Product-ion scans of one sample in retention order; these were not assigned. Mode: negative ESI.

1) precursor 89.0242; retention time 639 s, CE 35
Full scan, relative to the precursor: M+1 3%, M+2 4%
# +++ [above 33% of base peak]
89.0241
# ++ [8-33%]
55.7264

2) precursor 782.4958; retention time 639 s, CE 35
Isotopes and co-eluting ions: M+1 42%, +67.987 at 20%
# +++ [above 33% of base peak]
253.2170, 281.2483, 714.5073
# + [below 8%]
196.0378

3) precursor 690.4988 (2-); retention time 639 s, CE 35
# +++ [above 33% of base peak]
254.2204, 253.2170, 690.4982, 255.2326
# ++ [8-33%]
256.2359, 255.2214, 257.2389
# + [below 8%]
140.0113

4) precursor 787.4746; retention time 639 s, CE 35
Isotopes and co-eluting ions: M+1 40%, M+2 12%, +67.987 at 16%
# +++ [above 33% of base peak]
253.2169, 719.4861, 255.2326
# ++ [8-33%]
152.9954
# + [below 8%]
281.2487, 78.9586

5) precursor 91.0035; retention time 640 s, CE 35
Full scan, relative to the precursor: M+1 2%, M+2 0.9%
# +++ [above 33% of base peak]
53.6370, 69.2288, 60.4380, 57.8991, 61.0703

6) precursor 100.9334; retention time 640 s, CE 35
# +++ [above 33% of base peak]
80.8133, 73.7143, 64.2431, 61.3524, 81.3500, 68.6181, 51.6992, 62.8016, 57.8282

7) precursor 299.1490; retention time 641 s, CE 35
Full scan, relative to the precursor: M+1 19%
# +++ [above 33% of base peak]
299.1492, 185.0076
# ++ [8-33%]
185.0163, 186.0151, 184.0149
# + [below 8%]
183.0119, 209.1544, 85.0775, 63.9080, 114.9682

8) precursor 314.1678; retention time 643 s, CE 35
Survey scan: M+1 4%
# +++ [above 33% of base peak]
314.1664, 185.0077
# ++ [8-33%]
186.0108
# + [below 8%]
185.0169, 184.0154, 183.0116, 59.0135, 269.2120

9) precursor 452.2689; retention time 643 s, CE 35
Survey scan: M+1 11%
# +++ [above 33% of base peak]
254.2204, 255.2221, 253.2169, 452.2682
# ++ [8-33%]
78.9587, 328.9838, 409.7266
# + [below 8%]
366.3114

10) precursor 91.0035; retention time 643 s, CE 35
# +++ [above 33% of base peak]
77.3293

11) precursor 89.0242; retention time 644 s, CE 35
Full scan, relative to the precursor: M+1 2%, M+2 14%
# +++ [above 33% of base peak]
89.0241
# ++ [8-33%]
53.1190, 77.6808, 53.5849, 59.3953, 70.3015, 59.7479

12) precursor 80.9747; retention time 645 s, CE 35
# +++ [above 33% of base peak]
69.9691, 72.2839, 75.6785, 59.3041, 71.9641, 60.8522

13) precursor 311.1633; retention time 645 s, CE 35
# +++ [above 33% of base peak]
183.0119
# + [below 8%]
184.0204

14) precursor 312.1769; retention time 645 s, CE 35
# +++ [above 33% of base peak]
183.0119, 184.0151
# + [below 8%]
185.0078, 185.0235, 170.0039

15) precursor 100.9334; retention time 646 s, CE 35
# +++ [above 33% of base peak]
70.8301, 93.4325, 60.7032, 83.7529, 96.1188, 72.3847, 60.4198

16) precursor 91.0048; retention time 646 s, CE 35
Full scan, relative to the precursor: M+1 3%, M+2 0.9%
# +++ [above 33% of base peak]
67.7011, 51.7637, 74.4369

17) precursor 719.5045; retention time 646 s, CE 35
# +++ [above 33% of base peak]
253.2171, 255.2327
# ++ [8-33%]
152.9955
# + [below 8%]
78.9587

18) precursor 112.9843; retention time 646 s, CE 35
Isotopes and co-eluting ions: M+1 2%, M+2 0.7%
# +++ [above 33% of base peak]
68.9954

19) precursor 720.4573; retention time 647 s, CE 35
# +++ [above 33% of base peak]
253.2171, 254.2204, 255.2327
# ++ [8-33%]
256.2360, 152.9955
# + [below 8%]
78.9587, 171.0061

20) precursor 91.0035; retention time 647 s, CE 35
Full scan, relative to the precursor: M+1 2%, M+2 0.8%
# +++ [above 33% of base peak]
60.5754, 53.7611, 77.8269, 83.3202, 69.3455, 85.1975

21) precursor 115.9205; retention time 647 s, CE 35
# +++ [above 33% of base peak]
99.9255, 115.9204
# + [below 8%]
106.8872, 62.8990

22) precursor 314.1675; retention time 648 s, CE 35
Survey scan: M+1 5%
# +++ [above 33% of base peak]
314.1663
# ++ [8-33%]
185.0077, 186.0102
# + [below 8%]
185.0166, 187.0190, 184.0150, 183.0118, 171.9998

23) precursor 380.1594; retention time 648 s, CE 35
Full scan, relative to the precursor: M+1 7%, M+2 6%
# +++ [above 33% of base peak]
312.1716
# ++ [8-33%]
311.1684, 183.0116
# + [below 8%]
313.1647, 184.0150

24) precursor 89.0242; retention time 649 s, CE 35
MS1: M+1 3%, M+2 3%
# +++ [above 33% of base peak]
89.0240
# ++ [8-33%]
60.7667, 78.9619, 65.6274, 82.3290

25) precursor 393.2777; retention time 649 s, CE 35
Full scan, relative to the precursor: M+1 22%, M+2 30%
# +++ [above 33% of base peak]
325.1840
# ++ [8-33%]
326.1865, 183.0115
# + [below 8%]
61.9880, 262.9073, 244.8515, 249.0487, 63.9159

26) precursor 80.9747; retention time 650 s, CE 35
# +++ [above 33% of base peak]
51.7547, 67.2906, 72.8523, 73.2560, 58.5984, 74.2868, 58.5712, 70.9372

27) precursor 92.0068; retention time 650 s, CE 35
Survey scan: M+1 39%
# +++ [above 33% of base peak]
57.8028, 86.5701, 56.1142, 78.8683

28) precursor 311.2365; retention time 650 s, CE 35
# +++ [above 33% of base peak]
183.0120
# ++ [8-33%]
184.0200

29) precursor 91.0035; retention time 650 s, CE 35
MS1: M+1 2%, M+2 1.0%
# +++ [above 33% of base peak]
51.1530, 77.9100, 74.1176, 77.6309, 56.7157, 74.8921

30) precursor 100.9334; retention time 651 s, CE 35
# +++ [above 33% of base peak]
56.0914, 68.6491, 91.1480, 58.3275, 97.0516, 73.9361

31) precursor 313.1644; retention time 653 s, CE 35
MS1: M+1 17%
# +++ [above 33% of base peak]
313.1652, 185.0077
# ++ [8-33%]
186.0157, 184.0147, 183.0118
# + [below 8%]
185.0164, 186.0244

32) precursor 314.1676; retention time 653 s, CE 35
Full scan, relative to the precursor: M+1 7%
# +++ [above 33% of base peak]
314.1665
# ++ [8-33%]
185.0067, 186.0099
# + [below 8%]
185.0163, 187.0182, 184.0149, 111.9291, 246.9796, 183.2222, 217.9522

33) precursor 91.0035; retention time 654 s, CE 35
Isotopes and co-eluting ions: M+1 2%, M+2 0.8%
# +++ [above 33% of base peak]
76.7948, 59.6657, 86.4670, 56.5002, 64.6650, 53.8404, 69.5870

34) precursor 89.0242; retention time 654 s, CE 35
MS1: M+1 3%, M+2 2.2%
# +++ [above 33% of base peak]
89.0240
# ++ [8-33%]
71.0134, 71.4596, 82.7174, 76.2984, 64.3162, 55.9817

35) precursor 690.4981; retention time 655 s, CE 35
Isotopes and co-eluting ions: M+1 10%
# +++ [above 33% of base peak]
253.2170, 254.2204, 255.2342, 690.4996
# ++ [8-33%]
256.2362, 257.2389
# + [below 8%]
140.0114, 78.9586, 196.0377

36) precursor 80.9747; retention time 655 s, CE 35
# +++ [above 33% of base peak]
51.3016, 69.9804, 74.5117, 71.4323

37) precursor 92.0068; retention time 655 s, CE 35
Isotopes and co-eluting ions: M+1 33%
# +++ [above 33% of base peak]
62.3572, 50.6112, 53.8917

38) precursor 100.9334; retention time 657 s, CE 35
# +++ [above 33% of base peak]
87.8125, 59.9373, 56.4516, 69.3539

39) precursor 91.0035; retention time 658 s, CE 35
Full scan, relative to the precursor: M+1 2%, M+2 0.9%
# +++ [above 33% of base peak]
63.2449, 70.0684, 59.2500, 51.2471, 60.5221, 58.0138, 52.2689

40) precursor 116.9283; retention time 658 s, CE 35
# +++ [above 33% of base peak]
99.9255, 116.9282
# ++ [8-33%]
73.0291
# + [below 8%]
100.9255, 87.8973

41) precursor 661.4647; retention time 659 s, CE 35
# +++ [above 33% of base peak]
227.2014
# ++ [8-33%]
255.2328, 253.2171, 254.2206, 228.2047
# + [below 8%]
661.4642, 140.0115

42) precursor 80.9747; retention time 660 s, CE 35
# +++ [above 33% of base peak]
72.2226, 60.0335, 53.8461, 58.0935

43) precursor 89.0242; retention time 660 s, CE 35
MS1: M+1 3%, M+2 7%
# +++ [above 33% of base peak]
89.0241
# ++ [8-33%]
66.9376, 82.0176, 63.9151

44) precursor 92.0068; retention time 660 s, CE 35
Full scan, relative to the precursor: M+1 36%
# +++ [above 33% of base peak]
81.2516, 67.8727, 74.3914, 74.2102, 59.1407, 53.0484, 66.6656, 80.7310

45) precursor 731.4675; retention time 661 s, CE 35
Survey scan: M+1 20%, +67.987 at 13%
# +++ [above 33% of base peak]
227.2013, 228.2048, 663.4785, 255.2328
# ++ [8-33%]
256.2361
# + [below 8%]
662.4792, 253.2172, 140.0114, 196.0375, 731.4646, 78.9586

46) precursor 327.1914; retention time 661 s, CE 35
# +++ [above 33% of base peak]
185.0076
# ++ [8-33%]
184.0150, 183.0118, 185.0165, 186.0160, 199.0237
# + [below 8%]
242.9861, 198.0309

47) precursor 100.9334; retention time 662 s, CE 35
# +++ [above 33% of base peak]
55.4258, 54.8965, 60.7438

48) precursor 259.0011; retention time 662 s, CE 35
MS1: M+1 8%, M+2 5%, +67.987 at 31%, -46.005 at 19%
# +++ [above 33% of base peak]
154.9921, 174.9987
# ++ [8-33%]
171.8661, 65.0980, 192.0398

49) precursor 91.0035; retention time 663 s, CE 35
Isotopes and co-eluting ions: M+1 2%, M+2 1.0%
# +++ [above 33% of base peak]
80.9290, 79.9307, 62.0224

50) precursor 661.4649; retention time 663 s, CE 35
# +++ [above 33% of base peak]
227.2014
# ++ [8-33%]
253.2170, 255.2328, 254.2204, 228.2047, 661.4642
# + [below 8%]
140.0114

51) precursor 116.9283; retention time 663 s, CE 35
# +++ [above 33% of base peak]
99.9255, 116.9282
# ++ [8-33%]
73.0290
# + [below 8%]
100.9253

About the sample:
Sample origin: Vibrio cholerae
Instrument: Thermo Fusion Orbitrap
This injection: material: bacterial cells; method: rp neg; strain: N16961 background; sample source: Bacterial origin; factor: mutanat
Dataset: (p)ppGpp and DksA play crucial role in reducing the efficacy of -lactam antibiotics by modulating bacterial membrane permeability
